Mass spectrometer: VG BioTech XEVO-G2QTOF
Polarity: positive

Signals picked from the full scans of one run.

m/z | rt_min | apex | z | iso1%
133.102 | 5.47 | 6.7e2 | - | -
207.102 | 5.47 | 4.3e2 | - | -
189.091 | 5.48 | 7.2e2 | - | -
159.965 | 5.48 | 3.6e2 | - | -
184.987 | 5.48 | 5.4e2 | - | -
543.217 | 5.48 | 4.7e2 | - | -
90.508 | 5.48 | 3.7e2 | - | -
421.183 | 5.49 | 4.0e2 | - | -
526.199 | 5.49 | 4.5e2 | - | -
90.506 | 5.49 | 4.8e2 | - | -
159.965 | 5.49 | 6.0e2 | - | -
158.003 | 5.49 | 5.0e2 | - | -
596.117 | 5.49 | 3.7e2 | - | -
111.985 | 5.49 | 3.6e2 | - | -
110.521 | 5.49 | 3.3e2 | - | -
192.145 | 5.50 | 3.4e2 | - | -
112.520 | 5.51 | 3.9e2 | - | -
159.963 | 5.52 | 3.3e2 | - | -
90.508 | 5.52 | 5.3e2 | - | -
98.513 | 5.53 | 3.4e2 | - | -
111.522 | 5.53 | 4.1e2 | - | -
199.987 | 5.54 | 5.9e2 | - | -
90.505 | 5.55 | 4.9e2 | - | -
159.966 | 5.55 | 3.8e2 | - | -
98.513 | 5.55 | 3.4e2 | - | -
137.989 | 5.56 | 3.7e2 | - | -
96.963 | 5.56 | 3.8e2 | - | -
182.987 | 5.56 | 7.6e2 | - | -
116.071 | 5.57 | 7.4e2 | - | -
111.520 | 5.57 | 4.7e2 | - | -
159.963 | 5.57 | 3.8e2 | - | -
137.990 | 5.58 | 3.3e2 | - | -
159.965 | 5.58 | 3.3e2 | - | -
158.004 | 5.58 | 5.7e2 | - | -
649.281 | 5.60 | 3.4e2 | - | -
184.986 | 5.60 | 5.8e2 | - | -
90.507 | 5.61 | 5.2e2 | - | -
199.988 | 5.61 | 4.8e2 | - | -
98.514 | 5.62 | 4.4e2 | - | -
171.150 | 5.63 | 3.7e2 | - | -
186.981 | 5.63 | 3.6e2 | - | -
159.966 | 5.64 | 3.4e2 | - | -
110.522 | 5.64 | 3.7e2 | - | -
171.994 | 5.65 | 7.3e2 | - | -
90.506 | 5.65 | 5.2e2 | - | -
141.983 | 5.65 | 3.6e2 | - | -
102.129 | 5.66 | 4.2e2 | - | -
113.965 | 5.66 | 6.2e2 | - | -
171.150 | 5.67 | 3.7e2 | - | -
649.290 | 5.67 | 4.1e2 | - | -
199.988 | 5.67 | 5.8e2 | - | -
98.512 | 5.68 | 3.9e2 | - | -
163.114 | 5.68 | 4.1e2 | - | -
179.107 | 5.68 | 5.7e2 | - | -
163.112 | 5.68 | 3.8e2 | - | -
171.151 | 5.69 | 3.8e2 | - | -
112.522 | 5.70 | 3.4e2 | - | -
156.967 | 5.70 | 4.7e2 | - | -
130.008 | 5.70 | 3.9e2 | - | -
110.523 | 5.70 | 4.6e2 | - | -
113.018 | 5.71 | 3.7e2 | - | -
158.003 | 5.74 | 4.2e2 | - | -
111.523 | 5.75 | 6.1e2 | - | -
199.989 | 5.76 | 4.9e2 | - | -
158.004 | 5.76 | 5.0e2 | - | -
171.151 | 5.77 | 3.9e2 | - | -
158.001 | 5.77 | 3.4e2 | - | -
90.511 | 5.77 | 3.4e2 | - | -
156.969 | 5.78 | 4.5e2 | - | -
90.506 | 5.78 | 5.1e2 | - | -
184.987 | 5.79 | 6.4e2 | - | -
113.016 | 5.81 | 3.4e2 | - | -
158.003 | 5.81 | 4.5e2 | - | -
199.990 | 5.82 | 5.2e2 | - | -
90.507 | 5.83 | 5.8e2 | - | -
159.964 | 5.84 | 4.3e2 | - | -
113.016 | 5.84 | 3.4e2 | - | -
199.989 | 5.85 | 6.2e2 | - | -
137.988 | 5.85 | 5.6e2 | - | -
171.149 | 5.85 | 3.7e2 | - | -
90.503 | 5.85 | 3.6e2 | - | -
184.988 | 5.86 | 4.2e2 | - | -
112.519 | 5.86 | 3.5e2 | - | -
156.967 | 5.86 | 4.6e2 | - | -
96.961 | 5.87 | 5.0e2 | - | -
158.003 | 5.87 | 4.5e2 | - | -
116.072 | 5.88 | 7.2e2 | - | -
184.984 | 5.88 | 5.8e2 | - | -
171.148 | 5.89 | 3.5e2 | - | -
112.519 | 5.90 | 3.8e2 | - | -
199.991 | 5.90 | 4.0e2 | - | -
171.151 | 5.90 | 3.5e2 | - | -
184.986 | 5.91 | 6.0e2 | - | -
90.501 | 5.91 | 3.9e2 | - | -
98.513 | 5.93 | 3.5e2 | - | -
169.978 | 5.93 | 8.3e2 | - | -
90.506 | 5.93 | 6.5e2 | - | -
137.990 | 5.94 | 3.6e2 | - | -
186.983 | 5.94 | 3.5e2 | - | -
199.989 | 5.94 | 5.0e2 | - | -
